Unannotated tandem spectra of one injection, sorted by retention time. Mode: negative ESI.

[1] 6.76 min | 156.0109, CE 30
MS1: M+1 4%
strong (>30%): 92.0490 156.0110
weak (<5%): 78.9717 79.9794

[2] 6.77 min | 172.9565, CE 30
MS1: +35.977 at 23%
strong (>30%): 154.9458
medium (5-30%): 172.9565
weak (<5%): 76.9684 154.9767

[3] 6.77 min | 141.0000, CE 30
strong (>30%): 79.0369 79.1150 80.9267 82.9970 85.8988 89.1025 103.8555 105.9460 108.0692 116.9780 119.8331 127.0898 135.8334

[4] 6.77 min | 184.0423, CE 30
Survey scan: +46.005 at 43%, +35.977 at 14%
strong (>30%): 184.0421
medium (5-30%): 76.9684 166.0315
weak (<5%): 80.8899 94.9790

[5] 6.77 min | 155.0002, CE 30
strong (>30%): 72.9914 103.1233 132.9693

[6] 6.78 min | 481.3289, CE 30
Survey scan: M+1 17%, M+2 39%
strong (>30%): 93.6328 161.4729 165.8044 167.3471

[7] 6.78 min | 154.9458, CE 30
strong (>30%): 154.9458
medium (5-30%): 72.9914
weak (<5%): 85.9602

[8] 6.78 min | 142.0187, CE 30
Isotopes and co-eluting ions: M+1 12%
strong (>30%): 81.8262 96.0160 100.0290

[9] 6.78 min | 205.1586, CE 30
strong (>30%): 205.1585
weak (<5%): 78.2162 86.0166 101.7911 189.9901

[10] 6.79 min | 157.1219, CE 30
strong (>30%): 113.9247 157.1221
medium (5-30%): 75.0071 93.0523 98.9375
weak (<5%): 89.0223 111.0800

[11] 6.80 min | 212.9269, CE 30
strong (>30%): 147.0994 149.1151
medium (5-30%): 92.0490 93.0523 136.0423 137.0455 140.9999 142.0033 148.1116 156.0103 157.0148 196.8122

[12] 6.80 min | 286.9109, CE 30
strong (>30%): 232.9236
medium (5-30%): 214.9127
weak (<5%): 138.8875 203.0555

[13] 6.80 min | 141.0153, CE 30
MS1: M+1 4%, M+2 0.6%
strong (>30%): 75.0995 76.9710 78.0672 78.0835 85.0236 113.0016 114.9373 116.0703 123.1257

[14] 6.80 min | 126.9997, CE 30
strong (>30%): 72.9397 82.3299 85.4164 97.1441 98.2495 100.9893

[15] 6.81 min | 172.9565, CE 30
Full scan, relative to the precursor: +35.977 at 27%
strong (>30%): 154.9458
medium (5-30%): 172.9565
weak (<5%): 76.9685 154.9766

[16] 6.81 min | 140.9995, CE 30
strong (>30%): 70.4533 98.8417 101.7411 103.7337 121.0909 127.2394

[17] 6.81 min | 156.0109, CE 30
strong (>30%): 92.0490 156.0109
weak (<5%): 78.9719 79.9796 149.9103

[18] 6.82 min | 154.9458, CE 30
strong (>30%): 154.9458
weak (<5%): 72.9915 128.8898

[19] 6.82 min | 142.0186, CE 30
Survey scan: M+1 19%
strong (>30%): 75.2968

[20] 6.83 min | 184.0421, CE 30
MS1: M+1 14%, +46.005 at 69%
strong (>30%): 184.0421
medium (5-30%): 76.9683 166.0313
weak (<5%): 94.9790 138.8565 182.0265

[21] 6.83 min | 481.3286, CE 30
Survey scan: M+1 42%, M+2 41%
strong (>30%): 72.0341 126.9992 131.1687 178.8815 203.0578 299.8006 391.2294

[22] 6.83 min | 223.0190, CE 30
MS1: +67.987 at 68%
strong (>30%): 141.0154
medium (5-30%): 116.9707
weak (<5%): 210.9335 215.7467

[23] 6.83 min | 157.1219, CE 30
strong (>30%): 113.9246 157.1218
medium (5-30%): 75.0071 93.0525 98.9373
weak (<5%): 89.0229 113.0960 114.9328 124.1436

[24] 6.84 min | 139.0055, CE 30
strong (>30%): 96.9585 139.0051
weak (<5%): 75.0843 79.9563

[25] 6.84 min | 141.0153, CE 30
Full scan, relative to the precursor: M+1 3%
strong (>30%): 74.8845 75.9637 77.0203 77.9717 85.9474 91.8852 95.0993 99.0478 105.0812 107.1461 112.1203 113.0082 115.8913 116.8862 119.1216 121.0254 122.0699 122.1657 134.1373

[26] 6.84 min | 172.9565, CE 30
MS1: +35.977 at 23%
strong (>30%): 154.9458
medium (5-30%): 172.9564
weak (<5%): 76.9685 154.9767

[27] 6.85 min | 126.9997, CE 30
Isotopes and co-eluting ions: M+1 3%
strong (>30%): 102.8845 123.1485

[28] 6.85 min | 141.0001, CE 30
strong (>30%): 70.8936 70.9950 71.0008 71.0628 73.9248 75.9961 81.0511 83.0342 87.1180 92.9969

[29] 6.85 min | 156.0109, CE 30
strong (>30%): 92.0490 156.0109
weak (<5%): 78.9719 79.9795

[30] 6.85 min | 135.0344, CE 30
strong (>30%): 74.3122 99.4992

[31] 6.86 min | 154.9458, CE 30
strong (>30%): 154.9458
weak (<5%): 72.7561 72.9916 92.8288 114.4248 131.8237

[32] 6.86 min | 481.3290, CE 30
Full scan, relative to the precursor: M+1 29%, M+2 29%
strong (>30%): 129.0475 201.2128 218.9231 391.2331 392.7696

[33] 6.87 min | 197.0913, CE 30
strong (>30%): 131.1100 154.9457 176.8938 176.9273 182.0042

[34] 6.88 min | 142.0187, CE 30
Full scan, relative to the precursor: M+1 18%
strong (>30%): 70.0002 71.0882 84.9980 103.9805 108.9973 116.9836 118.9188 124.9870

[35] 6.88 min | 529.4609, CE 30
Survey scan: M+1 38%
strong (>30%): 529.4609
weak (<5%): 267.2683

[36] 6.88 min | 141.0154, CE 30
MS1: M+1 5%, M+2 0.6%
strong (>30%): 117.9924

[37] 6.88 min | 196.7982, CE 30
strong (>30%): 72.4015 154.9464 176.9276

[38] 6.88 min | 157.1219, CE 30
strong (>30%): 113.9246 157.1219
medium (5-30%): 75.0072 93.0524 98.9376
weak (<5%): 72.9946 93.8909 96.9748 106.8932

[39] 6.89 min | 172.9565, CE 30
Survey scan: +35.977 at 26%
strong (>30%): 154.9458
medium (5-30%): 172.9564
weak (<5%): 76.9687 154.9163

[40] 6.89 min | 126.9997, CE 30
strong (>30%): 109.5275 111.9981

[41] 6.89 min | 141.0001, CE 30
strong (>30%): 72.8746 74.0906 78.0256 86.0879 90.0928 91.9743 95.8786 95.8858 98.0742 110.8845 112.8582 115.0810 117.0640 118.0242 121.8328 128.9115 136.1734

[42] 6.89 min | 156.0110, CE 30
strong (>30%): 92.0490 156.0109
weak (<5%): 78.9718 79.9795 119.9185

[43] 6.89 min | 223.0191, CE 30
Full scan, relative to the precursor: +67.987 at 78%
strong (>30%): 141.0152
weak (<5%): 91.0782 93.9781

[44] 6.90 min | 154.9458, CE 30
strong (>30%): 154.9458
medium (5-30%): 72.9914
weak (<5%): 87.6705 116.1029

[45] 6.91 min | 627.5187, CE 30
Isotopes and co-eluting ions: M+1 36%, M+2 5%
strong (>30%): 130.8414 159.8480 203.0667 277.3328 407.9834 444.9740 542.3862 588.7991

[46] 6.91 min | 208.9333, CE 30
strong (>30%): 126.9996
medium (5-30%): 76.9687 129.8664 141.0161 172.9565 197.0864 197.1071

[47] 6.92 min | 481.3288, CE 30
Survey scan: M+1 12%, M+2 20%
strong (>30%): 127.0002 128.9924 194.9235 284.1649 338.8554 346.3478 391.2267

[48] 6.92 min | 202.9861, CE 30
strong (>30%): 160.9755 174.9910 202.9866

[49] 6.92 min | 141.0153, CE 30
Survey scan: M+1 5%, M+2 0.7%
strong (>30%): 70.1616 78.8558 91.6470 134.0601

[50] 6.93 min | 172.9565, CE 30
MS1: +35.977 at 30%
strong (>30%): 154.9458
medium (5-30%): 172.9564
weak (<5%): 76.9684

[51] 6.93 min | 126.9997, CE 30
strong (>30%): 89.5507 95.3829 114.5889

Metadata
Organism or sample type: Homo sapiens
Acquired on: Thermo Q Exactive Plus Orbitrap
Run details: material: jejunum lumen supernatant; time: time point 14; method: CSH, negative mode; factor: Time point 14
Project: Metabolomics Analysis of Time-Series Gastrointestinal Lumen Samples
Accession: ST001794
